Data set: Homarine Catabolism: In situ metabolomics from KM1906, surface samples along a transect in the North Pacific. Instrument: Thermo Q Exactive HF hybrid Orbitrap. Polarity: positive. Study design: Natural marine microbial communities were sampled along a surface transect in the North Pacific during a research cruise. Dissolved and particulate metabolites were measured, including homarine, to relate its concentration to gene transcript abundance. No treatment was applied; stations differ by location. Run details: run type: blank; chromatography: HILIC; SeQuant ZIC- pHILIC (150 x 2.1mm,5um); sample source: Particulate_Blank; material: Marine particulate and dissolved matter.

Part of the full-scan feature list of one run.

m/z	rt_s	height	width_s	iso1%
144.052	611	2.4e4	20	-
162.112	611	2.3e4	13	-
89.080	612	3.1e4	59	-
134.081	612	2.3e4	13	-
199.127	613	2.5e4	15	-
279.995	615	3.2e4	13	-
179.997	615	3.2e4	15	-
376.966	615	2.6e4	11	-
105.045	616	4.4e4	19	-
109.102	616	4.2e4	33	-
187.144	616	3.7e4	34	-
246.082	616	3.1e4	16	-
342.107	616	2.7e4	5	-
207.018	617	3.7e4	30	-
261.006	617	3.4e4	51	-
227.242	617	3.4e4	16	-
277.088	617	2.4e4	29	-
208.170	617	2.4e4	21	-
111.068	618	9.4e4	5	-
203.139	618	3.5e4	14	-
245.194	618	3.1e4	6	-
185.026	618	2.3e4	10	-
60.058	620	9.8e4	9	-
84.081	620	2.3e4	11	-
419.316	622	2.7e4	6	-
179.054	622	2.6e4	5	-
340.348	623	3.0e4	51	-
365.106	623	3.0e4	47	-
186.185	624	2.5e4	15	-
89.035	624	2.3e4	36	-
83.038	625	3.1e4	26	-
91.030	626	8.1e4	77	-
124.004	626	5.0e4	35	-
259.951	626	3.1e4	23	-
216.095	627	4.4e4	19	-
115.087	627	2.7e4	10	-
227.240	629	3.5e4	11	-
84.058	630	4.5e4	11	-
340.268	630	2.7e4	65	-
362.965	630	2.5e4	29	-
191.164	630	2.3e4	10	-
258.206	631	2.4e4	8	-
158.081	631	2.4e4	18	-
220.070	631	3.5e4	23	-
110.060	631	2.8e4	24	-
219.047	632	3.8e4	84	-
310.045	632	3.5e4	20	-
396.037	632	3.4e4	67	-
205.086	632	3.3e4	19	-
239.985	632	3.1e4	44	-
257.974	632	2.7e4	29	-
176.128	632	2.5e4	9	-
77.039	633	4.9e4	13	-
238.988	633	3.4e4	16	-
265.177	633	2.7e4	18	-
100.040	633	2.5e4	71	-
147.100	634	2.7e4	49	-
108.058	634	2.6e4	14	-
181.048	634	2.5e4	24	-
245.008	634	2.4e4	10	-
178.123	635	3.7e4	45	-
93.045	635	3.4e4	20	-
60.067	635	2.8e4	68	-
127.087	635	2.5e4	5	-
188.128	635	2.4e4	35	-
396.395	636	3.6e4	20	-
95.050	637	8.0e4	45	-
110.072	637	6.9e4	41	-
141.005	637	3.4e4	19	-
176.139	637	3.2e4	34	-
82.053	637	2.6e4	52	-
80.980	637	2.4e4	10	-
111.056	638	5.9e4	70	-
97.065	638	2.6e4	48	-
107.061	638	2.6e4	10	-
81.521	638	2.4e4	15	-
354.099	639	9.8e4	164	-
165.133	639	8.5e4	47	-
314.147	639	4.1e4	11	-
180.073	639	2.9e4	5	-
63.064	639	2.9e4	23	-
105.045	640	5.0e4	32	-
126.066	640	2.6e4	47	-
84.058	641	6.2e4	15	-
289.248	641	2.5e4	41	-
94.042	641	6.8e4	25	-
88.051	641	2.8e4	186	-
191.111	641	2.5e4	34	-
234.134	641	2.3e4	43	-
117.066	642	2.3e4	71	-
272.143	642	2.3e4	18	-
60.058	643	1.0e5	5	-
199.094	643	4.9e4	12	-
216.095	643	4.6e4	16	-
215.107	643	3.3e4	12	-
126.035	643	2.6e4	17	-
253.148	643	2.3e4	10	-
238.123	644	7.0e4	13	-
271.064	644	3.5e4	13	-
419.316	644	2.7e4	56	-
